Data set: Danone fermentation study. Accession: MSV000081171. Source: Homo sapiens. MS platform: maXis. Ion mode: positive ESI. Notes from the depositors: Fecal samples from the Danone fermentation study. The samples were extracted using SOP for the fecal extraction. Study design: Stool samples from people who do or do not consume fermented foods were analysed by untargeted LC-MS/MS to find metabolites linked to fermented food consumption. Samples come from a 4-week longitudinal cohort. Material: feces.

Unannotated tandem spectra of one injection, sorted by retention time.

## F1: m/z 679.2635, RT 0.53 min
{365.136, 999}
{337.105, 636}
{366.141, 200}
{338.105, 81}

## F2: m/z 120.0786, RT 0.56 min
{120.081, 999}
{103.051, 74}
{78.985, 72}
{116.004, 52}
{102.082, 49}
{78.042, 44}
{114.025, 44}

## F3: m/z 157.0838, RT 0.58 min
{157.084, 999}
{140.073, 114}
{139.078, 109}
{84.082, 104}
{133.052, 70}
{133.977, 70}
{142.018, 70}
{148.017, 68}
{139.040, 63}
{154.055, 60}
{130.993, 53}
{138.054, 53}
{87.042, 51}
{140.032, 51}

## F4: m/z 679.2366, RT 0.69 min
{365.136, 999}
{337.103, 360}
{366.138, 210}
{338.104, 122}
{367.139, 65}
{522.638, 46}

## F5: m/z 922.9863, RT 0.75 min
{789.987, 999}
{677.976, 750}
{565.962, 333}
{247.933, 308}
{657.971, 215}
{790.996, 203}
{321.925, 200}
{453.947, 167}
{319.932, 143}
{545.952, 141}
{675.974, 103}
{411.942, 97}
{341.935, 93}
{250.910, 91}

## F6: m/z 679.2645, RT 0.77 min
{365.135, 999}
{337.106, 480}
{366.138, 204}
{338.109, 92}
{367.134, 65}

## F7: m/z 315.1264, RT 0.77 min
{149.059, 999}
{150.062, 103}
{105.033, 103}

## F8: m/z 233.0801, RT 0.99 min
{197.010, 999}
{209.250, 627}
{205.075, 607}
{123.077, 587}
{192.885, 587}
{185.042, 548}
{111.046, 529}
{189.036, 490}
{218.073, 470}
{95.038, 450}
{155.083, 431}
{173.031, 431}
{178.922, 431}
{209.063, 431}

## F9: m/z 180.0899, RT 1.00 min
{180.087, 999}
{171.084, 712}
{162.082, 154}
{171.031, 125}
{155.044, 114}
{157.957, 111}
{162.120, 108}
{168.036, 105}
{159.060, 97}
{155.935, 88}
{113.040, 85}
{173.046, 85}
{151.067, 80}
{151.108, 74}

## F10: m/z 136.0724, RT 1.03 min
{136.070, 999}
{107.953, 86}
{126.047, 86}
{134.044, 80}
{118.919, 61}
{91.050, 51}

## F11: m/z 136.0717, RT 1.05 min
{136.072, 999}
{123.021, 58}
{107.046, 52}
{107.948, 47}
{118.919, 34}
{117.030, 31}

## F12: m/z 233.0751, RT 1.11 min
{233.076, 999}
{105.033, 188}
{197.009, 70}
{125.096, 51}
{215.021, 44}
{191.093, 37}
{218.068, 35}
{213.118, 34}
{231.142, 34}
{99.044, 32}
{208.949, 32}
{217.061, 31}
{221.205, 31}
{153.085, 29}

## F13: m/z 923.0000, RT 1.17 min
{923.012, 999}
{789.991, 559}
{677.973, 360}
{247.931, 183}
{321.929, 182}
{565.963, 163}
{545.955, 90}
{229.922, 87}
{319.933, 76}
{250.911, 75}
{453.953, 75}
{451.951, 71}
{678.983, 69}
{341.932, 66}

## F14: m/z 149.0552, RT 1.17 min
{149.059, 999}
{105.031, 266}
{145.053, 19}
{147.035, 16}
{128.914, 14}
{93.070, 12}
{141.090, 12}

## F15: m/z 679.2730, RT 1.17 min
{365.137, 999}
{337.105, 450}
{366.139, 258}
{338.103, 90}
{337.040, 40}

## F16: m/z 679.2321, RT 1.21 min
{365.137, 999}
{337.103, 743}
{366.137, 236}
{338.105, 94}
{367.149, 60}

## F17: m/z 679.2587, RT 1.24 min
{365.135, 999}
{337.103, 564}
{366.139, 313}
{338.109, 66}
{338.137, 59}
{367.128, 44}
{283.039, 41}

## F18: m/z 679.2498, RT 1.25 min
{365.133, 999}
{337.104, 570}
{366.136, 209}
{338.107, 123}

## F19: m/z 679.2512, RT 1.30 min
{365.135, 999}
{337.106, 409}
{366.137, 188}
{338.106, 63}
{338.085, 43}

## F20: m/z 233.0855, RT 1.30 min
{105.033, 999}
{211.936, 330}
{187.033, 309}
{142.085, 299}
{158.979, 268}
{86.093, 257}
{107.039, 257}
{170.020, 247}
{143.107, 227}
{221.067, 227}
{173.984, 206}
{161.988, 196}
{204.085, 185}

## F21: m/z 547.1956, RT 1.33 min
{337.106, 999}
{338.106, 136}
{233.087, 125}
{365.136, 74}
{337.070, 62}
{339.110, 51}

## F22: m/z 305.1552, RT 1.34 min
{305.156, 999}
{150.982, 149}
{185.061, 145}
{84.958, 118}
{256.002, 111}
{270.947, 101}
{226.898, 95}
{231.015, 95}
{303.145, 95}
{121.097, 88}
{262.895, 88}
{300.909, 88}
{89.024, 84}
{181.055, 81}

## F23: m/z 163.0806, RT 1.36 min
{105.031, 999}
{137.007, 176}
{117.977, 132}
{107.950, 119}
{143.073, 119}
{98.984, 107}
{105.003, 101}
{143.033, 101}

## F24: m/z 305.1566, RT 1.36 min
{305.156, 999}
{192.798, 110}
{283.027, 86}
{107.070, 76}
{292.869, 76}
{169.094, 72}
{175.028, 69}
{89.023, 64}
{285.982, 64}
{137.060, 62}
{184.984, 60}
{290.055, 55}
{296.861, 55}
{237.016, 52}

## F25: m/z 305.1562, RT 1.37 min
{305.154, 999}
{151.036, 109}
{210.983, 89}
{139.048, 87}
{283.127, 87}
{260.030, 81}
{145.100, 73}
{89.021, 61}
{238.962, 61}
{238.991, 61}
{258.868, 61}
{282.986, 61}
{283.063, 61}
{228.982, 59}

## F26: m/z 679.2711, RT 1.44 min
{365.135, 999}
{337.104, 485}
{366.140, 217}
{338.109, 183}

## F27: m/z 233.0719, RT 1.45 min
{209.062, 999}
{197.015, 828}
{209.044, 605}
{83.048, 434}
{137.065, 408}
{218.070, 381}
{105.031, 355}
{148.985, 342}
{173.118, 329}
{142.079, 289}
{205.033, 289}
{215.028, 250}
{216.033, 250}
{205.017, 237}

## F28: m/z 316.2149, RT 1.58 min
{149.059, 999}
{316.210, 133}
{150.063, 122}
{105.034, 111}
{216.121, 75}

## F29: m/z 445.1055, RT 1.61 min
{233.079, 999}
{443.125, 420}
{127.044, 364}
{285.071, 345}
{367.060, 345}
{187.100, 299}
{247.090, 280}
{262.890, 271}
{349.099, 271}
{265.140, 261}
{436.997, 261}
{148.986, 252}
{291.080, 252}
{341.065, 233}

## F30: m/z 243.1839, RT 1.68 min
{243.182, 999}
{102.089, 332}
{139.051, 152}
{78.931, 142}
{224.104, 139}
{150.100, 112}
{215.063, 102}
{227.082, 98}
{138.094, 95}
{166.997, 95}
{109.063, 85}
{209.114, 81}
{214.925, 78}
{84.956, 75}
